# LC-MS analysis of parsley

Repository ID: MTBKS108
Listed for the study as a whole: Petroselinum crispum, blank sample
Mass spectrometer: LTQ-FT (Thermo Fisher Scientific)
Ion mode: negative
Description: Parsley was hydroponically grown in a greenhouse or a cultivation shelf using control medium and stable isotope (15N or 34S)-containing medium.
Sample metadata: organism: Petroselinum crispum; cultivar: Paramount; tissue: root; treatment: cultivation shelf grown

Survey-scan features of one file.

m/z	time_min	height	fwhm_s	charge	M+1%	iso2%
776.1517	50.13	3.7e4	12	2	90	-
646.1415	50.13	3.5e4	21	1	39	-
1021.1911	50.13	3.3e4	16	1	58	-
651.1201	50.13	3.2e4	16	1	24	-
860.2093	50.13	1.7e4	8	2	72	-
953.3106	50.13	1.7e4	35	-	-	-
481.2294	50.16	3.7e4	14	-	-	-
710.3077	50.16	3.1e4	12	1	40	-
731.2190	50.16	1.5e4	16	1	27	-
553.0758	50.16	1.5e4	19	-	-	-
765.1519	50.19	6.1e4	25	1	40	12
580.0946	50.19	3.3e4	23	1	27	-
869.3080	50.19	2.9e4	27	-	-	-
1071.3217	50.19	2.3e4	12	1	40	-
1051.4056	50.19	2.1e4	10	1	53	-
611.2558	50.19	1.6e4	16	-	-	-
739.1879	50.19	1.3e4	16	1	34	-
690.9787	50.19	1.3e4	8	-	-	-
975.2435	50.23	1.9e4	14	1	48	-
519.2448	50.26	2.5e4	15	1	25	-
729.2395	50.26	1.6e4	15	1	46	-
509.2241	50.29	3.7e4	17	1	18	-
543.1721	50.33	4.8e4	15	1	22	-
597.1827	50.33	3.7e4	26	1	34	-
585.1825	50.33	3.6e4	15	1	33	-
771.2140	50.33	3.0e4	15	1	44	-
511.1822	50.33	2.2e4	14	-	-	-
767.1861	50.37	2.7e4	18	1	38	-
541.1565	50.37	1.5e4	26	-	-	-
761.2293	50.40	5.6e4	14	1	36	12
459.1871	50.40	3.0e4	14	1	25	-
489.1978	50.40	1.5e4	19	-	-	-
415.1973	50.40	1.3e4	14	-	-	-
582.2490	50.44	6.6e4	13	1	22	-
469.2290	50.44	3.1e4	16	1	21	-
557.2391	50.44	2.1e4	17	1	30	-
577.2868	50.44	2.1e4	27	1	29	-
708.2919	50.44	1.6e4	15	1	35	-
661.2708	50.47	2.2e4	20	1	31	-
699.1926	50.50	1.8e4	15	1	41	-
908.3079	50.50	1.3e4	17	-	-	-
867.3086	50.53	2.3e4	17	1	54	-
673.2136	50.53	2.0e4	15	1	44	-
909.3201	50.53	2.0e4	13	1	54	16
505.1929	50.53	1.4e4	13	-	-	-
1011.3350	50.56	1.7e4	13	1	64	-
435.2236	50.62	1.8e4	11	-	-	-
605.1878	50.62	1.5e4	21	1	40	-
451.0705	50.65	4.2e4	25	1	20	-
921.2828	50.65	2.2e4	15	1	57	-
869.3072	50.68	5.6e4	18	1	44	-
1015.2737	50.68	5.2e4	12	1	51	20
710.3076	50.68	4.1e4	14	1	31	-
1147.3182	50.72	1.6e4	14	1	48	-
949.2472	50.72	1.6e4	10	-	-	-
799.1737	50.75	6.0e4	16	1	43	9
533.1434	50.75	3.4e4	14	1	25	29
621.1827	50.75	2.4e4	14	1	35	-
626.2089	50.75	2.3e4	12	1	31	-
1041.3478	50.75	2.1e4	12	1	49	-
631.1887	50.75	1.7e4	14	-	-	-
879.2721	50.75	1.3e4	21	1	52	-
595.1672	50.78	3.2e4	16	1	28	-
1047.3367	50.78	1.8e4	12	1	57	-
613.2503	50.82	6.7e4	17	1	27	-
553.2506	50.82	2.2e4	13	1	26	-
639.2297	50.85	3.5e4	16	1	45	-
1219.3910	50.85	3.4e4	9	1	66	-
552.7627	50.85	1.4e4	35	-	-	-
641.2458	50.85	1.3e4	15	-	-	-
575.1988	50.85	1.3e4	21	-	-	-
1105.4931	50.85	1.3e4	35	-	-	-
1343.9028	50.85	1.3e4	45	-	-	-
672.2271	50.88	4.8e4	16	-	-	-
733.2178	50.88	2.4e4	16	-	-	-
614.1731	50.88	1.8e4	41	-	-	-
798.2624	50.91	6.9e4	14	1	39	-
705.1952	50.91	3.7e4	12	1	38	39
675.2671	50.91	3.2e4	16	1	40	-
669.2002	50.91	2.5e4	26	-	-	-
690.9420	50.91	1.8e4	22	-	-	-
669.2372	50.91	1.7e4	18	-	-	-
1105.3843	50.91	1.6e4	9	2	69	-
571.1674	50.94	2.8e4	18	-	-	-
552.7561	50.94	1.5e4	32	-	-	-
639.2086	50.97	3.0e4	16	1	27	-
770.2710	50.97	2.5e4	16	2	67	-
775.1732	51.00	4.2e4	18	1	32	-
710.3076	51.00	3.9e4	12	1	32	-
703.3182	51.00	2.1e4	16	1	37	-
855.3287	51.00	1.6e4	12	-	-	-
435.1577	51.00	1.3e4	12	-	-	-
547.1098	51.02	6.3e4	14	1	22	-
692.2966	51.02	6.2e4	12	1	33	-
881.3159	51.02	3.4e4	14	2	110	-
491.2135	51.02	3.1e4	14	1	23	-
593.1515	51.02	2.1e4	16	-	-	-
777.2516	51.02	1.9e4	31	1	40	-
927.2851	51.02	1.6e4	31	1	74	37
694.3127	51.02	1.5e4	12	-	-	-
